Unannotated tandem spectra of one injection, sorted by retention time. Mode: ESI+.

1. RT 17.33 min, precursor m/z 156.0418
mz & Abundance (%) \\
65.0772 & 2 \\
71.9446 & 2 \\
74.0973 & 9 \\
89.9694 & 2 \\
130.0634 & 11 \\
156.0426 & 100 \\

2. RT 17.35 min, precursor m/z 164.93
mz & Abundance (%) \\
56.9291 & 1 \\
62.9828 & 14 \\
119.0194 & 7 \\
142.0355 & 18 \\
160.0465 & 2 \\
164.9315 & 100 \\

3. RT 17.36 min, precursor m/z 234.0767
mz & Abundance (%) \\
112.0740 & 25 \\
128.9539 & 100 \\
144.9935 & 81 \\
184.8247 & 2 \\
193.1322 & 4 \\
234.0779 & 81 \\

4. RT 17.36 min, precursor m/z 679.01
mz & Abundance (%) \\
104.9928 & 15 \\
128.9542 & 9 \\
186.9960 & 50 \\
268.9166 & 3 \\
268.9993 & 100 \\
350.9178 & 2 \\
351.0034 & 3 \\
433.0065 & 22 \\
515.0095 & 34 \\

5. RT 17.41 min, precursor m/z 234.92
mz & Abundance (%) \\
112.0739 & 2 \\
128.9540 & 100 \\
144.9936 & 19 \\

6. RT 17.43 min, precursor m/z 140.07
mz & Abundance (%) \\
74.0974 & 43 \\
98.9760 & 12 \\
114.0896 & 5 \\
116.9865 & 12 \\
134.9970 & 12 \\
140.0686 & 100 \\

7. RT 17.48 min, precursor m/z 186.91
mz & Abundance (%) \\
88.0224 & 14 \\
104.9930 & 100 \\
186.9125 & 10 \\

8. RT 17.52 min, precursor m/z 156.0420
mz & Abundance (%) \\
109.1028 & 5 \\
109.1108 & 6 \\
110.0722 & 23 \\
114.0353 & 5 \\
119.0620 & 5 \\
121.1504 & 5 \\
129.0637 & 5 \\
156.0424 & 100 \\

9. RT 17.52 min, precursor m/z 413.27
mz & Abundance (%) \\
75.0609 & 2 \\
128.9536 & 3 \\
301.1414 & 11 \\
413.2677 & 100 \\

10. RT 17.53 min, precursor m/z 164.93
mz & Abundance (%) \\
62.9828 & 18 \\
69.9351 & 1 \\
93.0614 & 2 \\
119.0197 & 11 \\
124.0242 & 2 \\
137.0302 & 3 \\
142.0355 & 28 \\
160.0466 & 6 \\
164.9310 & 100 \\

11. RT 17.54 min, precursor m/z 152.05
mz & Abundance (%) \\
58.0662 & 13 \\
59.0740 & 17 \\
89.0604 & 2 \\
152.0478 & 100 \\

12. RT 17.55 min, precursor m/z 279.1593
mz & Abundance (%) \\
57.0709 & 7 \\
149.0238 & 100 \\
150.0271 & 2 \\
167.0345 & 11 \\

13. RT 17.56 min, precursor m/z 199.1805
mz & Abundance (%) \\
69.0708 & 18 \\
74.0974 & 100 \\
83.0863 & 3 \\
100.0765 & 39 \\
111.1175 & 18 \\
175.9859 & 7 \\
179.1295 & 3 \\
199.1813 & 79 \\

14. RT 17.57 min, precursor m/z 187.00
mz & Abundance (%) \\
83.0864 & 9 \\
88.0224 & 82 \\
104.9930 & 100 \\
130.9392 & 6 \\
142.0685 & 2 \\
163.0187 & 6 \\
181.0291 & 5 \\

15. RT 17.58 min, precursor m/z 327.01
mz & Abundance (%) \\
98.9850 & 100 \\
128.9541 & 4 \\
174.9925 & 46 \\
244.9334 & 4 \\
251.0010 & 14 \\

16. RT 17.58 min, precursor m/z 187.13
mz & Abundance (%) \\
83.0865 & 14 \\
88.0224 & 93 \\
104.9930 & 77 \\
105.0486 & 3 \\
128.9543 & 3 \\
130.9389 & 3 \\
142.0691 & 3 \\
163.0184 & 3 \\
187.1269 & 100 \\

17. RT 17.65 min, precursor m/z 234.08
mz & Abundance (%) \\
53.9334 & 3 \\
81.9374 & 3 \\
88.0221 & 4 \\
112.0743 & 7 \\
128.9541 & 100 \\
130.0751 & 4 \\
144.9932 & 49 \\
193.1316 & 6 \\
234.0768 & 63 \\

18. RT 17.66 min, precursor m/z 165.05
mz & Abundance (%) \\
62.9828 & 28 \\
80.0259 & 3 \\
102.0553 & 13 \\
119.0197 & 37 \\
137.0302 & 16 \\
142.0353 & 100 \\
160.0467 & 20 \\

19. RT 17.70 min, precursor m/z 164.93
mz & Abundance (%) \\
51.0229 & 2 \\
54.0195 & 2 \\
62.9828 & 14 \\
71.9256 & 2 \\
102.0556 & 3 \\
119.0199 & 15 \\
137.0303 & 11 \\
142.0355 & 60 \\
156.8182 & 2 \\
160.0461 & 5 \\
164.9311 & 100 \\

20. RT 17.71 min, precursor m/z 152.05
mz & Abundance (%) \\
58.0662 & 15 \\
59.0740 & 17 \\
59.9717 & 1 \\
93.0704 & 1 \\
117.8362 & 1 \\
138.0693 & 1 \\
152.0478 & 100 \\

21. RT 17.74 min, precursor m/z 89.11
mz & Abundance (%) \\
70.0662 & 96 \\
71.0695 & 10 \\
72.0455 & 61 \\
72.0818 & 100 \\

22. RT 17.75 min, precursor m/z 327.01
mz & Abundance (%) \\
98.9850 & 100 \\
171.9141 & 3 \\
174.9930 & 51 \\
212.8428 & 4 \\
218.8194 & 3 \\
251.0009 & 14 \\

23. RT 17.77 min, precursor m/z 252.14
mz & Abundance (%) \\
59.0502 & 12 \\
98.9851 & 100 \\
104.1079 & 78 \\
137.0592 & 7 \\
162.9644 & 7 \\
176.9886 & 5 \\

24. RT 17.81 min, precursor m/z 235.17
mz & Abundance (%) \\
128.9543 & 16 \\
144.9937 & 8 \\
179.1076 & 4 \\
235.1701 & 100 \\

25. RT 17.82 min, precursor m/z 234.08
mz & Abundance (%) \\
75.0023 & 4 \\
88.0226 & 6 \\
112.0740 & 12 \\
128.9541 & 27 \\
144.9935 & 75 \\
193.1329 & 6 \\
205.1228 & 5 \\
234.0771 & 100 \\

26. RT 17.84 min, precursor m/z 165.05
mz & Abundance (%) \\
62.9828 & 17 \\
78.0894 & 4 \\
101.0096 & 4 \\
102.0559 & 4 \\
119.0195 & 30 \\
137.0297 & 5 \\
142.0354 & 100 \\
143.0370 & 6 \\
160.0461 & 20 \\

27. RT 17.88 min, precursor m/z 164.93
mz & Abundance (%) \\
62.9828 & 4 \\
91.0549 & 4 \\
101.0093 & 4 \\
102.0555 & 4 \\
119.0197 & 38 \\
124.0245 & 5 \\
141.0302 & 5 \\
142.0353 & 97 \\
143.0377 & 4 \\
160.0460 & 19 \\
164.9309 & 100 \\

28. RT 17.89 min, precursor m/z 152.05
mz & Abundance (%) \\
58.0662 & 16 \\
59.0741 & 20 \\
112.9172 & 1 \\
134.0602 & 2 \\
136.1295 & 1 \\
152.0477 & 100 \\

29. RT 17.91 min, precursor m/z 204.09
mz & Abundance (%) \\
57.0709 & 13 \\
70.0662 & 3 \\
82.0913 & 3 \\
103.0393 & 4 \\
106.0503 & 3 \\
114.0556 & 16 \\
149.0237 & 100 \\
157.0503 & 4 \\
158.0815 & 29 \\
162.0336 & 3 \\
186.9134 & 3 \\
204.0872 & 81 \\

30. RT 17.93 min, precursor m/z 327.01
mz & Abundance (%) \\
59.0684 & 2 \\
98.9850 & 100 \\
116.9960 & 2 \\
174.9926 & 46 \\
218.1577 & 2 \\
251.0017 & 17 \\

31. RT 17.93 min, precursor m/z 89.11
mz & Abundance (%) \\
70.0661 & 98 \\
71.0694 & 13 \\
72.0454 & 68 \\
72.0818 & 100 \\

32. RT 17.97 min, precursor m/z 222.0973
mz & Abundance (%) \\
66.9515 & 2 \\
74.0614 & 2 \\
103.0399 & 4 \\
120.0659 & 2 \\
132.0654 & 2 \\
139.0640 & 2 \\
147.1870 & 2 \\
158.0817 & 8 \\
176.0924 & 55 \\
186.0765 & 13 \\
222.0979 & 100 \\

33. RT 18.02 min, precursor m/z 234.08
mz & Abundance (%) \\
112.0740 & 12 \\
128.9539 & 33 \\
144.9934 & 69 \\
193.1316 & 5 \\
234.0768 & 100 \\

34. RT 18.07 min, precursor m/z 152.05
mz & Abundance (%) \\
53.0667 & 1 \\
56.0556 & 1 \\
58.0662 & 13 \\
59.0740 & 19 \\
93.0707 & 2 \\
152.0478 & 100 \\

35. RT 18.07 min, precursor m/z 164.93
mz & Abundance (%) \\
62.9827 & 18 \\
101.0093 & 3 \\
119.0199 & 31 \\
124.0248 & 5 \\
137.0296 & 5 \\
142.0354 & 90 \\
160.0461 & 20 \\
164.9309 & 100 \\

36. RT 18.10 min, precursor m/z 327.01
mz & Abundance (%) \\
98.9850 & 100 \\
170.1412 & 3 \\
174.9925 & 41 \\
251.0008 & 18 \\
277.0260 & 3 \\

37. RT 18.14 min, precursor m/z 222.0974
mz & Abundance (%) \\
50.9311 & 2 \\
61.0640 & 1 \\
71.9047 & 1 \\
103.0397 & 4 \\
116.9863 & 2 \\
120.0663 & 3 \\
148.0865 & 2 \\
158.0815 & 10 \\
164.9303 & 2 \\
176.0925 & 60 \\
186.0772 & 15 \\
216.9958 & 2 \\
222.0979 & 100 \\

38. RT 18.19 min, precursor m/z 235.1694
mz & Abundance (%) \\
58.9580 & 3 \\
128.9542 & 21 \\
144.9939 & 4 \\
149.0125 & 4 \\
179.1073 & 7 \\
235.1700 & 100 \\

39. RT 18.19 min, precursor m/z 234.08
mz & Abundance (%) \\
88.0219 & 6 \\
112.0738 & 12 \\
128.9541 & 22 \\
144.9935 & 61 \\
174.2125 & 5 \\
181.0383 & 6 \\
234.0773 & 100 \\

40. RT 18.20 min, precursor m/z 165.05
mz & Abundance (%) \\
62.9827 & 18 \\
119.0198 & 26 \\
132.9545 & 4 \\
137.0300 & 5 \\
142.0353 & 100 \\
143.0361 & 6 \\
160.0457 & 22 \\

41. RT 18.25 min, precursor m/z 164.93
mz & Abundance (%) \\
62.9829 & 16 \\
101.0091 & 3 \\
119.0196 & 31 \\
137.0294 & 5 \\
142.0354 & 80 \\
143.0374 & 6 \\
160.0460 & 18 \\
164.9310 & 100 \\

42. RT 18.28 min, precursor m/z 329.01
mz & Abundance (%) \\
84.9146 & 2 \\
98.9850 & 100 \\
107.0140 & 2 \\
174.9928 & 36 \\
176.9908 & 18 \\
183.1940 & 2 \\
252.9981 & 10 \\

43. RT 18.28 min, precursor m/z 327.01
mz & Abundance (%) \\
56.9908 & 2 \\
98.9850 & 100 \\
99.0863 & 2 \\
128.9810 & 3 \\
174.9927 & 61 \\
212.1134 & 3 \\
212.8484 & 3 \\
251.0007 & 19 \\
269.3065 & 3 \\

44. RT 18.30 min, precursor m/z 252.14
mz & Abundance (%) \\
59.0503 & 8 \\
69.0347 & 6 \\
98.9849 & 100 \\
104.1077 & 62 \\
132.1036 & 5 \\
162.9651 & 7 \\

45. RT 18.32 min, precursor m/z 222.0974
mz & Abundance (%) \\
97.0904 & 2 \\
103.0395 & 9 \\
120.0664 & 3 \\
158.0819 & 9 \\
176.0924 & 61 \\
186.0769 & 13 \\
222.0980 & 100 \\

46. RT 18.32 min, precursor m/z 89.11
mz & Abundance (%) \\
70.0662 & 92 \\
71.0696 & 13 \\
72.0455 & 61 \\
72.0818 & 100 \\

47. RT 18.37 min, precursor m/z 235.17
mz & Abundance (%) \\
56.9224 & 2 \\
62.9427 & 2 \\
104.1104 & 2 \\
128.9539 & 13 \\
144.9934 & 9 \\
208.1733 & 2 \\
235.1701 & 100 \\

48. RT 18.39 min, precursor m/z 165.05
mz & Abundance (%) \\
62.9828 & 20 \\
119.0198 & 34 \\
120.0211 & 4 \\
124.0255 & 4 \\
137.0301 & 7 \\
142.0355 & 100 \\
143.0369 & 7 \\
160.0462 & 22 \\

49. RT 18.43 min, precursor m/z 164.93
mz & Abundance (%) \\
62.9828 & 18 \\
119.0194 & 32 \\
124.0251 & 13 \\
137.0302 & 6 \\
142.0354 & 85 \\
143.0361 & 4 \\
160.0464 & 16 \\
164.9310 & 100 \\

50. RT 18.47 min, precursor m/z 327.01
mz & Abundance (%) \\
91.0347 & 2 \\
98.9850 & 100 \\
119.1088 & 2 \\
174.9929 & 50 \\
251.0014 & 17 \\
274.2324 & 3 \\

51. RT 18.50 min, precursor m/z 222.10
mz & Abundance (%) \\
74.0610 & 2 \\
85.9170 & 1 \\
98.9757 & 1 \\
103.0397 & 2 \\
120.0662 & 2 \\
140.0020 & 2 \\
158.0815 & 7 \\
164.9307 & 2 \\
172.0974 & 2 \\
176.0924 & 41 \\
186.0768 & 11 \\
222.0980 & 100 \\

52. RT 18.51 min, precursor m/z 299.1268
mz & Abundance (%) \\
57.0710 & 8 \\
67.8827 & 4 \\
130.9390 & 49 \\
153.0137 & 7 \\
187.0016 & 100 \\
243.0636 & 17 \\
245.0422 & 5 \\

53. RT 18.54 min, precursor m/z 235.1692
mz & Abundance (%) \\
57.0710 & 4 \\
128.9540 & 18 \\
144.9937 & 12 \\
149.8631 & 3 \\
179.1077 & 5 \\
190.8595 & 3 \\
235.1696 & 100 \\

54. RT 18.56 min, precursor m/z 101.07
mz & Abundance (%) \\
55.0553 & 13 \\
56.0504 & 2 \\
59.0614 & 100 \\
60.0454 & 4 \\
74.0611 & 9 \\
74.0974 & 12 \\
83.0864 & 23 \\

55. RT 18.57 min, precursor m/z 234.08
mz & Abundance (%) \\
86.0309 & 5 \\
87.1220 & 5 \\
88.0224 & 8 \\
112.0739 & 20 \\
128.9537 & 24 \\
144.9932 & 90 \\
181.8799 & 5 \\
205.0338 & 5 \\
234.0773 & 100 \\

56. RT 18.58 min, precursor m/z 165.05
mz & Abundance (%) \\
50.9332 & 3 \\
62.9828 & 28 \\
79.9811 & 3 \\
101.0092 & 5 \\
113.1099 & 3 \\
117.1527 & 4 \\
119.0192 & 34 \\
137.0295 & 7 \\
142.0352 & 100 \\
143.0370 & 9 \\
160.0460 & 21 \\

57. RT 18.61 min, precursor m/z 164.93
mz & Abundance (%) \\
62.9827 & 19 \\
119.0195 & 24 \\
124.0248 & 3 \\
137.0298 & 5 \\
142.0355 & 78 \\
160.0459 & 13 \\
164.9308 & 100 \\

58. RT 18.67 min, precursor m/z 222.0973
mz & Abundance (%) \\
69.9303 & 2 \\
103.0399 & 4 \\
112.0798 & 2 \\
120.0661 & 2 \\
132.0662 & 2 \\
134.9963 & 2 \\
141.0764 & 2 \\
146.0822 & 2 \\
158.0816 & 12 \\
164.9305 & 3 \\
176.0923 & 65 \\
186.0768 & 13 \\
193.0813 & 2 \\
222.0977 & 100 \\

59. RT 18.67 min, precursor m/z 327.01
mz & Abundance (%) \\
98.9849 & 100 \\
111.0012 & 2 \\
174.9926 & 46 \\
209.0622 & 2 \\
251.0010 & 15 \\
261.9310 & 2 \\

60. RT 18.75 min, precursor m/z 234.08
mz & Abundance (%) \\
112.0739 & 25 \\
128.9537 & 51 \\
144.9934 & 87 \\
234.0768 & 100 \\

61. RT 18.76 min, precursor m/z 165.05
mz & Abundance (%) \\
62.9829 & 24 \\
62.9880 & 3 \\
119.0196 & 34 \\
120.0203 & 4 \\
124.0254 & 7 \\
137.0302 & 4 \\
142.0354 & 100 \\
160.0461 & 16 \\

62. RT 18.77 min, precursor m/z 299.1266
mz & Abundance (%) \\
57.0709 & 4 \\
130.9388 & 47 \\
148.1195 & 5 \\
187.0017 & 100 \\
214.0095 & 5 \\
243.0644 & 22 \\

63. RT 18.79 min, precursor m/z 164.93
mz & Abundance (%) \\
62.9828 & 16 \\
68.9388 & 2 \\
101.0091 & 5 \\
119.0194 & 32 \\
124.0248 & 4 \\
137.0296 & 13 \\
142.0354 & 76 \\
143.0380 & 2 \\
160.0457 & 12 \\
164.9307 & 100 \\

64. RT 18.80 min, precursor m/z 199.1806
mz & Abundance (%) \\
69.0708 & 26 \\
72.0453 & 3 \\
74.0974 & 100 \\
83.0864 & 3 \\
95.0611 & 2 \\
100.0764 & 32 \\
111.1175 & 26 \\
175.9855 & 14 \\
199.1813 & 75 \\

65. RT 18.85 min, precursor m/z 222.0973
mz & Abundance (%) \\
74.0609 & 3 \\
98.9764 & 3 \\
103.0394 & 3 \\
116.9862 & 2 \\
120.0660 & 2 \\
123.9651 & 2 \\
154.9040 & 2 \\
158.0130 & 3 \\
158.0816 & 9 \\
176.0923 & 59 \\
186.0766 & 12 \\
195.1811 & 2 \\
198.9856 & 3 \\
222.0977 & 100 \\

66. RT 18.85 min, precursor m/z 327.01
mz & Abundance (%) \\
98.9849 & 100 \\
127.0773 & 2 \\
142.9142 & 2 \\
174.9926 & 52 \\
251.0021 & 17 \\

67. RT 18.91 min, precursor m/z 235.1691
mz & Abundance (%) \\
51.9190 & 3 \\
54.8980 & 3 \\
128.9541 & 19 \\
144.9933 & 16 \\
179.1073 & 6 \\
235.1701 & 100 \\

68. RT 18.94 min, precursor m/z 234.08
mz & Abundance (%) \\
88.0223 & 12 \\
112.0741 & 26 \\
128.0423 & 6 \\
128.9540 & 33 \\
144.9934 & 96 \\
179.1063 & 8 \\
182.1627 & 6 \\
234.0769 & 100 \\

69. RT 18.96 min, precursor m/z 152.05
mz & Abundance (%) \\
58.0662 & 16 \\
59.0740 & 22 \\
89.0605 & 2 \\
103.9816 & 1 \\
116.1523 & 1 \\
134.0607 & 2 \\
148.0728 & 1 \\
152.0477 & 100 \\

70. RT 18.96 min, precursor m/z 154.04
mz & Abundance (%) \\
57.9539 & 14 \\
58.0662 & 74 \\
59.0740 & 100 \\
63.9053 & 16 \\
95.0612 & 28 \\
111.0805 & 16 \\
112.0201 & 19 \\
138.8365 & 16 \\

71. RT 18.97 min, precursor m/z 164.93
mz & Abundance (%) \\
50.8980 & 2 \\
62.9827 & 11 \\
79.8904 & 2 \\
82.0549 & 2 \\
101.0095 & 4 \\
119.0194 & 22 \\
124.0254 & 5 \\
142.0354 & 67 \\
160.0457 & 11 \\
164.9306 & 100 \\

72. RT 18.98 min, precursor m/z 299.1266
mz & Abundance (%) \\
66.9280 & 5 \\
130.9391 & 48 \\
187.0015 & 100 \\
243.0650 & 10 \\

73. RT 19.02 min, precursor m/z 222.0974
mz & Abundance (%) \\
60.0302 & 2 \\
71.9920 & 2 \\
78.9551 & 2 \\
103.0398 & 2 \\
146.0811 & 3 \\
149.0247 & 3 \\
158.0816 & 11 \\
164.9302 & 3 \\
176.0924 & 49 \\
186.0765 & 9 \\
198.9886 & 2 \\
222.0978 & 100 \\

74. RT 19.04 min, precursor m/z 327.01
mz & Abundance (%) \\
98.9849 & 100 \\
112.9358 & 2 \\
174.9928 & 40 \\
181.1999 & 2 \\
251.0004 & 19 \\

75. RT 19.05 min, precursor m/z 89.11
mz & Abundance (%) \\
68.0507 & 3 \\
70.0662 & 93 \\
71.0695 & 12 \\
72.0454 & 72 \\
72.0818 & 100 \\

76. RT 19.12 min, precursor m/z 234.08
mz & Abundance (%) \\
72.9795 & 5 \\
88.0222 & 7 \\
112.0741 & 28 \\
118.9334 & 6 \\
128.9540 & 25 \\
144.9933 & 89 \\
149.0595 & 7 \\
205.1218 & 7 \\
234.0767 & 100 \\

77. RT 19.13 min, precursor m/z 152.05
mz & Abundance (%) \\
58.0663 & 14 \\
59.0740 & 20 \\
79.9771 & 1 \\
95.0861 & 1 \\
111.8859 & 1 \\
129.1683 & 1 \\
152.0478 & 100 \\

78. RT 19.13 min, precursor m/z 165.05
mz & Abundance (%) \\
62.9828 & 24 \\
119.0197 & 37 \\
124.0245 & 6 \\
137.0298 & 7 \\
142.0355 & 100 \\
160.0459 & 18 \\

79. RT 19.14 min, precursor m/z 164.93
mz & Abundance (%) \\
55.9610 & 2 \\
62.9828 & 18 \\
119.0192 & 19 \\
124.0242 & 3 \\
137.0298 & 6 \\
142.0354 & 64 \\
160.0457 & 15 \\
164.9307 & 100 \\

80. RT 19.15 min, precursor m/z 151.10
mz & Abundance (%) \\
58.0662 & 77 \\
59.0740 & 100 \\
59.9393 & 7 \\
82.0832 & 7 \\
89.0605 & 16 \\
122.0333 & 8 \\

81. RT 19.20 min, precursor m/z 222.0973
mz & Abundance (%) \\
51.0309 & 2 \\
103.0396 & 3 \\
143.0884 & 2 \\
158.0820 & 11 \\
164.9306 & 4 \\
176.0924 & 57 \\
186.0774 & 9 \\
222.0980 & 100 \\

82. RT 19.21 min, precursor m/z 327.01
mz & Abundance (%) \\
98.9850 & 100 \\
160.9077 & 3 \\
162.1989 & 3 \\
164.8431 & 2 \\
174.9926 & 47 \\
218.1636 & 2 \\
251.0009 & 21 \\

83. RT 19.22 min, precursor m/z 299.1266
mz & Abundance (%) \\
130.9393 & 55 \\
153.0139 & 6 \\
187.0015 & 100 \\
243.0643 & 12 \\

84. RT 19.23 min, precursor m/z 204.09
mz & Abundance (%) \\
57.0710 & 11 \\
70.0663 & 5 \\
103.0394 & 4 \\
114.0556 & 18 \\
149.0239 & 85 \\
157.0496 & 4 \\
158.0815 & 22 \\
182.0317 & 3 \\
186.9127 & 3 \\
204.0873 & 100 \\

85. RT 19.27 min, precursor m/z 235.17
mz & Abundance (%) \\
70.0641 & 2 \\
112.0744 & 2 \\
128.9542 & 15 \\
144.9936 & 10 \\
179.1073 & 4 \\
235.1699 & 100 \\

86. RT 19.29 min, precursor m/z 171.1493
mz & Abundance (%) \\
72.0455 & 25 \\
83.0867 & 5 \\
89.0718 & 50 \\
90.0753 & 1 \\
171.1498 & 100 \\

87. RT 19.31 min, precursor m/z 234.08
mz & Abundance (%) \\
88.0222 & 7 \\
112.0741 & 27 \\
128.9540 & 28 \\
144.9936 & 91 \\
234.0771 & 100 \\

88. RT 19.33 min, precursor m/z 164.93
mz & Abundance (%) \\
62.9828 & 14 \\
101.0094 & 5 \\
119.0194 & 16 \\
123.1381 & 2 \\
124.0249 & 5 \\
137.0298 & 5 \\
142.0355 & 73 \\
160.0461 & 11 \\
164.9309 & 100 \\

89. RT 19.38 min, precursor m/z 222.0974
mz & Abundance (%) \\
53.9930 & 2 \\
86.0546 & 2 \\
146.0813 & 3 \\
158.0816 & 11 \\
164.9304 & 4 \\
176.0924 & 56 \\
186.0765 & 9 \\
222.0979 & 100 \\

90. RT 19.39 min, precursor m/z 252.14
mz & Abundance (%) \\
59.0503 & 6 \\
88.9188 & 5 \\
88.9686 & 5 \\
98.9850 & 100 \\
104.1077 & 59 \\
117.0911 & 4 \\
164.9532 & 5 \\
174.9939 & 7 \\
181.0903 & 5 \\
209.8668 & 4 \\

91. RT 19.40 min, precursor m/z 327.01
mz & Abundance (%) \\
72.9480 & 2 \\
98.9850 & 100 \\
174.9929 & 43 \\
210.1887 & 2 \\
251.0007 & 13 \\
266.2988 & 2 \\

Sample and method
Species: Rhodospirillales_bacterium
Mass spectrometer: Q Exactive
Preparation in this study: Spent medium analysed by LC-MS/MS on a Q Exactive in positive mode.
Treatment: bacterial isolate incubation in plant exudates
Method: Q Exactive, positive mode, LC-MS/MS
Material: spent medium
Strain: URHD0017
Title: Avena isolates exudates uptake
Accession: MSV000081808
